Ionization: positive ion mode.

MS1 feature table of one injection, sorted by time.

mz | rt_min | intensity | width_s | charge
143.961 | 10.21 | 1.4e1 | 4 | -
102.014 | 10.21 | 5.1e0 | 5 | -
113.016 | 10.22 | 1.2e1 | 6 | -
515.331 | 10.22 | 6.1e0 | 4 | -
130.011 | 10.22 | 1.1e1 | 11 | -
141.960 | 10.23 | 3.6e1 | 4 | -
169.981 | 10.23 | 1.8e1 | 6 | -
497.311 | 10.24 | 2.0e1 | 3 | -
100.009 | 10.24 | 9.1e0 | 5 | -
382.276 | 10.24 | 7.1e0 | 4 | -
732.322 | 10.24 | 5.1e0 | 2 | -
553.240 | 10.24 | 2.0e0 | 5 | -
113.019 | 10.25 | 1.3e1 | 14 | -
112.521 | 10.25 | 1.2e1 | 3 | -
460.268 | 10.26 | 6.1e0 | 7 | -
110.522 | 10.27 | 8.1e0 | 3 | -
200.001 | 10.27 | 6.1e0 | 5 | -
241.894 | 10.27 | 2.3e1 | 4 | -
148.963 | 10.27 | 3.0e0 | 3 | -
111.988 | 10.28 | 1.4e1 | 5 | -
391.316 | 10.28 | 7.1e0 | 4 | -
367.660 | 10.28 | 6.1e0 | 5 | -
111.523 | 10.29 | 2.5e1 | 5 | -
142.964 | 10.29 | 7.1e0 | 4 | -
131.970 | 10.29 | 3.0e0 | 4 | -
497.301 | 10.30 | 1.8e1 | 4 | -
158.004 | 10.30 | 1.6e1 | 10 | -
366.159 | 10.31 | 1.2e1 | 6 | -
156.970 | 10.31 | 1.0e1 | 4 | -
139.987 | 10.32 | 3.3e1 | 4 | -
151.113 | 10.32 | 3.0e0 | 5 | -
111.981 | 10.32 | 2.2e1 | 2 | -
165.999 | 10.32 | 6.1e0 | 5 | -
139.995 | 10.33 | 2.7e1 | 7 | -
115.966 | 10.33 | 1.9e1 | 4 | -
117.962 | 10.33 | 1.0e1 | 2 | -
376.305 | 10.33 | 4.1e0 | 3 | -
184.991 | 10.34 | 1.8e1 | 6 | -
113.014 | 10.34 | 1.0e1 | 6 | -
144.983 | 10.34 | 5.1e0 | 4 | -
360.316 | 10.35 | 1.3e1 | 3 | -
346.301 | 10.36 | 1.7e1 | 5 | -
304.884 | 10.37 | 3.0e0 | 4 | -
128.954 | 10.38 | 3.4e1 | 11 | -
131.972 | 10.38 | 3.0e0 | 4 | -
101.067 | 10.38 | 9.1e0 | 7 | -
404.347 | 10.38 | 6.5e0 | 2 | -
140.961 | 10.38 | 3.2e0 | 5 | -
730.301 | 10.39 | 2.8e1 | 2 | -
102.030 | 10.39 | 8.1e0 | 2 | -
110.020 | 10.40 | 2.9e1 | 28 | -
112.518 | 10.40 | 1.4e1 | 7 | -
141.000 | 10.40 | 8.7e0 | 5 | -
117.962 | 10.40 | 8.1e0 | 4 | -
303.886 | 10.40 | 4.1e0 | 3 | -
176.975 | 10.41 | 5.1e0 | 3 | -
187.966 | 10.41 | 4.1e0 | 4 | -
144.954 | 10.41 | 3.0e0 | 3 | -
110.525 | 10.42 | 6.1e0 | 3 | -
224.000 | 10.42 | 4.1e0 | 4 | -
112.964 | 10.43 | 1.2e1 | 6 | -
701.331 | 10.43 | 7.1e0 | 3 | -
659.381 | 10.43 | 1.4e1 | 10 | -
337.248 | 10.43 | 1.0e1 | 3 | -
677.385 | 10.43 | 9.5e0 | 4 | -
137.968 | 10.43 | 7.1e0 | 6 | -
114.976 | 10.43 | 4.1e0 | 4 | -
102.120 | 10.43 | 3.0e0 | 3 | -
191.176 | 10.44 | 5.1e0 | 4 | -
813.154 | 10.44 | 3.0e0 | 2 | -
111.982 | 10.45 | 1.6e1 | 12 | -
368.151 | 10.46 | 1.2e1 | 13 | -
596.306 | 10.46 | 3.0e0 | 4 | -
101.511 | 10.47 | 7.1e0 | 3 | -
346.301 | 10.48 | 1.1e1 | 4 | 1
659.368 | 10.49 | 1.5e1 | 6 | -
171.993 | 10.49 | 1.2e1 | 4 | -
154.996 | 10.49 | 1.5e1 | 4 | -
701.352 | 10.49 | 1.2e1 | 5 | -
125.968 | 10.49 | 3.0e0 | 4 | -
572.244 | 10.49 | 2.0e0 | 5 | -
497.307 | 10.50 | 1.6e1 | 4 | -
100.016 | 10.50 | 7.6e0 | 7 | -
498.293 | 10.50 | 4.1e0 | 5 | -
102.031 | 10.51 | 7.1e0 | 5 | -
241.890 | 10.52 | 2.2e1 | 9 | -
143.963 | 10.52 | 1.9e1 | 5 | -
335.263 | 10.53 | 2.9e1 | 9 | -
366.155 | 10.53 | 1.2e1 | 4 | -
595.296 | 10.54 | 1.3e1 | 7 | -
112.521 | 10.54 | 1.3e1 | 6 | -
141.001 | 10.54 | 1.0e1 | 4 | -
367.150 | 10.54 | 2.2e1 | 9 | -
732.309 | 10.54 | 1.5e1 | 5 | -
156.988 | 10.54 | 7.1e0 | 8 | -
101.969 | 10.54 | 3.0e0 | 3 | -
110.021 | 10.55 | 3.3e1 | 12 | -
115.966 | 10.55 | 2.2e1 | 13 | -
111.522 | 10.55 | 2.1e1 | 14 | -
201.013 | 10.56 | 5.1e0 | 4 | -
142.990 | 10.57 | 7.1e0 | 5 | -
126.962 | 10.57 | 6.1e0 | 2 | -
142.958 | 10.58 | 4.1e0 | 5 | -
494.323 | 10.58 | 3.0e0 | 3 | -
694.402 | 10.59 | 2.2e1 | 7 | -
260.874 | 10.59 | 3.0e0 | 5 | -
137.975 | 10.60 | 6.1e0 | 7 | -
169.983 | 10.60 | 1.3e1 | 3 | -
617.261 | 10.60 | 9.1e0 | 7 | -
101.010 | 10.60 | 5.1e0 | 4 | -
158.005 | 10.62 | 1.6e1 | 10 | -
114.978 | 10.62 | 6.7e0 | 8 | -
111.986 | 10.63 | 1.8e1 | 4 | -
256.931 | 10.63 | 7.1e0 | 3 | -
143.964 | 10.64 | 2.0e1 | 3 | -
497.307 | 10.64 | 7.1e0 | 3 | -
102.129 | 10.64 | 6.1e0 | 3 | -
366.147 | 10.64 | 5.1e0 | 2 | -
128.955 | 10.65 | 3.3e1 | 18 | -
477.292 | 10.65 | 2.3e1 | 7 | -
115.967 | 10.65 | 2.3e1 | 14 | -
102.034 | 10.65 | 6.1e0 | 5 | -
516.344 | 10.65 | 4.1e0 | 3 | -
112.517 | 10.65 | 1.0e1 | 15 | -
138.977 | 10.65 | 7.1e0 | 3 | -
139.991 | 10.66 | 2.7e1 | 8 | -
102.029 | 10.66 | 8.0e0 | 4 | -
101.511 | 10.66 | 4.1e0 | 3 | -
102.093 | 10.67 | 3.0e0 | 5 | -
117.966 | 10.68 | 1.3e1 | 4 | -
145.936 | 10.69 | 1.3e1 | 4 | -
497.296 | 10.69 | 8.1e0 | 4 | -
171.991 | 10.69 | 7.1e0 | 6 | -
122.962 | 10.69 | 3.0e0 | 4 | -
125.962 | 10.69 | 3.0e0 | 2 | -
201.007 | 10.70 | 5.1e0 | 6 | -
139.987 | 10.71 | 2.9e1 | 6 | -
140.953 | 10.71 | 6.3e0 | 3 | -
492.269 | 10.71 | 1.2e1 | 8 | -
127.963 | 10.72 | 5.1e0 | 3 | -
130.969 | 10.73 | 3.2e1 | 20 | -
129.958 | 10.73 | 4.1e0 | 5 | -
700.359 | 10.74 | 5.1e0 | 5 | -
139.020 | 10.74 | 4.1e0 | 4 | -
130.014 | 10.75 | 8.1e0 | 5 | -
110.522 | 10.75 | 3.0e0 | 2 | -
114.079 | 10.76 | 4.1e0 | 3 | -
694.414 | 10.76 | 2.0e1 | 9 | -
147.968 | 10.76 | 4.1e0 | 2 | -
497.321 | 10.77 | 5.1e0 | 7 | -
293.208 | 10.77 | 4.1e0 | 3 | -
113.017 | 10.78 | 1.8e1 | 13 | -
111.985 | 10.78 | 1.5e1 | 4 | -
367.162 | 10.78 | 1.0e1 | 7 | -
335.265 | 10.79 | 1.5e1 | 6 | -
477.274 | 10.79 | 1.1e1 | 4 | -
117.959 | 10.79 | 1.1e1 | 5 | -
112.522 | 10.79 | 1.0e1 | 6 | -
124.958 | 10.79 | 4.1e0 | 3 | -
258.898 | 10.80 | 1.3e1 | 5 | -
101.011 | 10.80 | 4.1e0 | 4 | -
154.992 | 10.81 | 2.0e1 | 6 | -
153.988 | 10.81 | 1.2e1 | 7 | -
274.861 | 10.81 | 6.1e0 | 6 | -
178.999 | 10.81 | 6.1e0 | 4 | -
143.050 | 10.81 | 3.0e0 | 2 | -
285.117 | 10.81 | 3.0e0 | 3 | -
110.020 | 10.82 | 3.5e1 | 67 | -
110.526 | 10.82 | 4.1e0 | 3 | -
139.470 | 10.82 | 3.0e0 | 5 | -
595.311 | 10.83 | 8.1e0 | 5 | -
101.071 | 10.83 | 7.1e0 | 5 | -
306.894 | 10.83 | 4.1e0 | 4 | -
142.951 | 10.83 | 3.3e0 | 5 | -
262.853 | 10.83 | 2.0e0 | 3 | -
112.963 | 10.84 | 9.1e0 | 5 | -
125.973 | 10.84 | 5.8e0 | 3 | -
204.979 | 10.84 | 3.0e0 | 5 | -
114.016 | 10.84 | 3.0e0 | 5 | -
140.997 | 10.85 | 1.4e1 | 9 | -
102.031 | 10.85 | 5.1e0 | 4 | -
330.145 | 10.85 | 4.1e0 | 5 | -
101.508 | 10.86 | 7.1e0 | 5 | -
275.209 | 10.86 | 3.0e0 | 5 | -
142.997 | 10.87 | 6.1e0 | 5 | -
351.149 | 10.87 | 5.1e0 | 4 | -
115.969 | 10.87 | 2.6e1 | 13 | -
229.149 | 10.87 | 3.0e0 | 6 | -
186.959 | 10.92 | 3.5e1 | 10 | -
139.986 | 10.92 | 2.4e1 | 5 | -
112.519 | 10.92 | 1.4e1 | 6 | -
110.957 | 10.93 | 3.0e0 | 4 | -
139.026 | 10.94 | 7.0e0 | 4 | -
124.962 | 10.94 | 6.1e0 | 7 | -
127.963 | 10.94 | 4.1e0 | 4 | -
165.996 | 10.96 | 1.0e1 | 4 | -
335.257 | 10.96 | 6.1e0 | 5 | -
184.989 | 10.97 | 1.9e1 | 5 | -
112.961 | 10.97 | 1.1e1 | 4 | -
101.010 | 10.97 | 6.0e0 | 5 | -
110.522 | 10.97 | 5.1e0 | 4 | -
102.129 | 10.97 | 5.1e0 | 6 | -
153.123 | 10.98 | 4.1e0 | 3 | -
102.090 | 10.98 | 2.0e0 | 4 | -
130.966 | 10.99 | 2.9e1 | 4 | -
111.522 | 10.99 | 2.4e1 | 16 | -
204.962 | 10.99 | 3.0e0 | 5 | -
186.959 | 11.00 | 3.5e1 | 3 | -
128.955 | 11.00 | 2.7e1 | 8 | -
110.518 | 11.00 | 5.1e0 | 5 | -
102.011 | 11.00 | 4.1e0 | 6 | -
130.004 | 11.01 | 9.1e0 | 4 | -
286.923 | 11.01 | 4.1e0 | 3 | -
182.190 | 11.02 | 4.1e0 | 3 | -
117.961 | 11.03 | 1.5e1 | 6 | -
129.955 | 11.03 | 5.1e0 | 5 | -
333.142 | 11.03 | 3.0e0 | 4 | -
182.976 | 11.04 | 1.4e1 | 4 | -
140.995 | 11.04 | 1.3e1 | 4 | -
334.247 | 11.04 | 3.1e1 | 5 | -
241.889 | 11.04 | 1.5e1 | 8 | -
100.510 | 11.07 | 3.2e1 | 61 | -
187.958 | 11.07 | 4.6e0 | 3 | -
166.992 | 11.07 | 4.1e0 | 2 | -
479.297 | 11.08 | 3.7e1 | 5 | -
338.273 | 11.08 | 6.1e0 | 5 | -
130.971 | 11.09 | 2.8e1 | 10 | -
334.253 | 11.09 | 2.0e1 | 5 | -
109.517 | 11.09 | 3.0e0 | 5 | -
130.001 | 11.09 | 4.1e0 | 4 | -
139.990 | 11.11 | 3.4e1 | 33 | -
141.960 | 11.11 | 3.2e1 | 4 | -
619.270 | 11.11 | 5.1e0 | 4 | -
336.276 | 11.11 | 3.0e0 | 4 | -
169.976 | 11.12 | 1.3e1 | 6 | -
353.279 | 11.12 | 9.1e0 | 4 | -
240.096 | 11.12 | 6.1e0 | 4 | -
562.276 | 11.12 | 3.0e0 | 5 | -
603.251 | 11.12 | 3.0e0 | 5 | -
153.953 | 11.12 | 2.0e0 | 5 | -
130.016 | 11.13 | 6.2e0 | 3 | -
164.001 | 11.13 | 4.1e0 | 3 | -
309.207 | 11.13 | 3.0e0 | 5 | -
102.094 | 11.14 | 6.1e0 | 2 | -
184.986 | 11.15 | 3.0e1 | 6 | -
635.196 | 11.15 | 2.1e1 | 4 | -
101.070 | 11.15 | 1.2e1 | 8 | -
111.984 | 11.15 | 1.2e1 | 4 | -
142.999 | 11.15 | 5.1e0 | 5 | -
100.962 | 11.15 | 4.1e0 | 5 | -
115.966 | 11.16 | 1.8e1 | 9 | -
288.632 | 11.18 | 6.1e0 | 3 | -
111.880 | 11.18 | 4.1e0 | 5 | -
167.980 | 11.18 | 4.1e0 | 5 | -
636.216 | 11.19 | 1.1e1 | 3 | -
100.962 | 11.19 | 4.1e0 | 5 | -
617.245 | 11.19 | 3.0e0 | 5 | -
110.522 | 11.19 | 3.0e0 | 6 | -
147.971 | 11.19 | 2.0e0 | 3 | -
100.510 | 11.20 | 2.8e1 | 10 | -
366.368 | 11.20 | 5.2e0 | 5 | -
117.934 | 11.20 | 4.1e0 | 4 | -
103.964 | 11.20 | 2.0e0 | 5 | -
184.989 | 11.21 | 2.1e1 | 3 | -
158.009 | 11.21 | 1.6e1 | 7 | -
634.180 | 11.21 | 6.1e0 | 4 | -
163.997 | 11.21 | 4.1e0 | 6 | -
199.990 | 11.22 | 3.0e0 | 2 | -
143.964 | 11.23 | 2.6e1 | 8 | -
169.983 | 11.23 | 1.0e1 | 3 | -
223.998 | 11.23 | 9.1e0 | 8 | -
113.016 | 11.24 | 1.7e1 | 25 | -
354.277 | 11.24 | 9.1e0 | 4 | -
109.520 | 11.24 | 5.1e0 | 4 | -
143.053 | 11.25 | 4.1e0 | 5 | -
580.275 | 11.26 | 1.4e1 | 3 | -
130.012 | 11.26 | 6.1e0 | 3 | -
102.129 | 11.26 | 4.6e0 | 5 | -
102.089 | 11.26 | 3.0e0 | 4 | -
701.416 | 11.26 | 3.0e0 | 7 | -
554.727 | 11.26 | 2.0e0 | 3 | -
111.519 | 11.26 | 2.1e1 | 5 | -
100.012 | 11.26 | 1.0e1 | 18 | -
101.013 | 11.26 | 6.1e0 | 4 | -
636.176 | 11.26 | 5.1e0 | 5 | -
137.960 | 11.26 | 3.0e0 | 5 | -
143.969 | 11.27 | 2.3e1 | 11 | -
158.004 | 11.27 | 1.4e1 | 10 | -
559.167 | 11.28 | 1.9e1 | 4 | -
124.963 | 11.29 | 5.2e0 | 3 | -
488.259 | 11.30 | 3.6e1 | 12 | -
184.984 | 11.30 | 2.1e1 | 4 | -
111.982 | 11.30 | 1.7e1 | 5 | -
165.990 | 11.30 | 1.0e1 | 12 | -
139.023 | 11.30 | 4.1e0 | 5 | -
115.970 | 11.31 | 2.0e1 | 6 | -
488.254 | 11.31 | 3.6e1 | 4 | -
505.268 | 11.31 | 3.5e1 | 4 | -
558.177 | 11.31 | 2.5e1 | 5 | -
154.994 | 11.31 | 1.8e1 | 8 | -
560.177 | 11.31 | 1.4e1 | 4 | -
275.205 | 11.32 | 6.1e0 | 4 | -
471.143 | 11.33 | 1.1e1 | 6 | -
102.024 | 11.33 | 9.1e0 | 6 | -
130.967 | 11.34 | 2.3e1 | 11 | -
334.256 | 11.34 | 2.2e1 | 4 | -
577.221 | 11.34 | 8.2e0 | 4 | -
410.202 | 11.34 | 4.1e0 | 5 | -
186.964 | 11.35 | 3.6e1 | 5 | -
336.272 | 11.35 | 3.4e1 | 6 | -
471.259 | 11.35 | 1.1e1 | 5 | -
563.186 | 11.35 | 9.1e0 | 7 | -
101.509 | 11.35 | 6.1e0 | 3 | -
156.995 | 11.36 | 1.0e1 | 4 | -
144.990 | 11.36 | 8.6e0 | 4 | -
159.967 | 11.36 | 8.1e0 | 5 | -
505.270 | 11.37 | 2.4e1 | 5 | -
633.198 | 11.37 | 1.5e1 | 5 | -
101.072 | 11.37 | 1.2e1 | 5 | -
467.115 | 11.37 | 5.1e0 | 4 | -
263.230 | 11.37 | 3.0e0 | 5 | -
452.248 | 11.38 | 2.8e1 | 6 | -
636.201 | 11.38 | 6.1e0 | 6 | -
163.987 | 11.38 | 4.1e0 | 4 | -
172.001 | 11.39 | 6.1e0 | 5 | -
130.970 | 11.40 | 2.2e1 | 9 | -
489.274 | 11.40 | 1.6e1 | 5 | -
113.020 | 11.41 | 1.4e1 | 7 | -
288.632 | 11.41 | 1.1e1 | 5 | -
287.633 | 11.41 | 1.1e1 | 4 | -
638.188 | 11.41 | 8.1e0 | 5 | -
130.017 | 11.41 | 7.1e0 | 4 | -
241.895 | 11.42 | 1.8e1 | 4 | -
138.982 | 11.42 | 8.1e0 | 4 | -
102.508 | 11.42 | 4.1e0 | 3 | -
619.249 | 11.43 | 1.6e1 | 3 | -
538.297 | 11.43 | 1.0e1 | 4 | -
117.962 | 11.43 | 1.0e1 | 8 | -
142.956 | 11.43 | 5.3e0 | 4 | -
533.354 | 11.44 | 8.1e0 | 4 | -
412.215 | 11.45 | 1.6e1 | 6 | -
261.225 | 11.46 | 2.4e1 | 4 | -
128.956 | 11.46 | 2.4e1 | 8 | -
560.394 | 11.46 | 6.1e0 | 5 | -
110.022 | 11.47 | 2.4e1 | 3 | -
154.999 | 11.47 | 1.3e1 | 6 | -
571.219 | 11.48 | 8.1e0 | 3 | -
354.280 | 11.48 | 2.3e1 | 4 | -
111.981 | 11.48 | 1.8e1 | 8 | -
568.242 | 11.48 | 1.5e1 | 4 | -
471.142 | 11.49 | 9.1e0 | 7 | -
171.995 | 11.49 | 5.1e0 | 5 | -
337.277 | 11.50 | 3.5e1 | 14 | -
184.988 | 11.50 | 2.4e1 | 5 | -
158.007 | 11.50 | 1.4e1 | 8 | -
165.994 | 11.50 | 1.2e1 | 5 | -
128.950 | 11.51 | 2.3e1 | 5 | -
596.328 | 11.51 | 6.1e0 | 4 | -
507.277 | 11.52 | 1.6e1 | 4 | -
143.961 | 11.53 | 2.2e1 | 4 | -
184.992 | 11.53 | 2.0e1 | 3 | -
124.958 | 11.53 | 5.1e0 | 5 | -
154.994 | 11.53 | 1.2e1 | 4 | -
537.306 | 11.55 | 2.6e1 | 5 | -
619.277 | 11.55 | 1.1e1 | 7 | -
241.883 | 11.56 | 1.9e1 | 4 | -
130.971 | 11.57 | 2.4e1 | 8 | -
101.011 | 11.57 | 7.1e0 | 3 | -
139.990 | 11.58 | 3.5e1 | 7 | -
338.294 | 11.58 | 7.1e0 | 5 | -
262.883 | 11.58 | 4.1e0 | 4 | -
229.055 | 11.59 | 6.1e0 | 3 | -
241.887 | 11.60 | 1.6e1 | 4 | -
112.516 | 11.60 | 1.6e1 | 10 | -
100.014 | 11.60 | 1.4e1 | 5 | -
532.360 | 11.60 | 1.2e1 | 9 | -
124.961 | 11.60 | 4.1e0 | 4 | -
112.485 | 11.60 | 3.0e0 | 5 | -
153.132 | 11.60 | 3.0e0 | 2 | -
560.419 | 11.60 | 2.0e0 | 4 | -
523.289 | 11.62 | 2.2e1 | 4 | -
115.966 | 11.62 | 1.8e1 | 5 | -
354.278 | 11.62 | 1.5e1 | 5 | -
128.954 | 11.63 | 3.0e1 | 12 | -
110.515 | 11.63 | 4.1e0 | 3 | -
289.134 | 11.63 | 3.0e0 | 5 | -
275.202 | 11.64 | 4.1e0 | 4 | -
141.966 | 11.64 | 3.8e1 | 5 | -
469.249 | 11.65 | 3.6e1 | 6 | -
279.234 | 11.65 | 2.9e1 | 6 | -
143.961 | 11.65 | 2.4e1 | 5 | -
117.961 | 11.65 | 1.1e1 | 5 | -
717.199 | 11.65 | 2.0e0 | 3 | -
186.961 | 11.66 | 2.7e1 | 4 | -
281.092 | 11.66 | 4.1e0 | 4 | -
579.291 | 11.67 | 3.1e1 | 8 | -
403.153 | 11.67 | 6.1e0 | 4 | -
101.012 | 11.67 | 5.1e0 | 5 | -
101.076 | 11.68 | 1.2e1 | 6 | -
454.286 | 11.68 | 7.1e0 | 7 | -
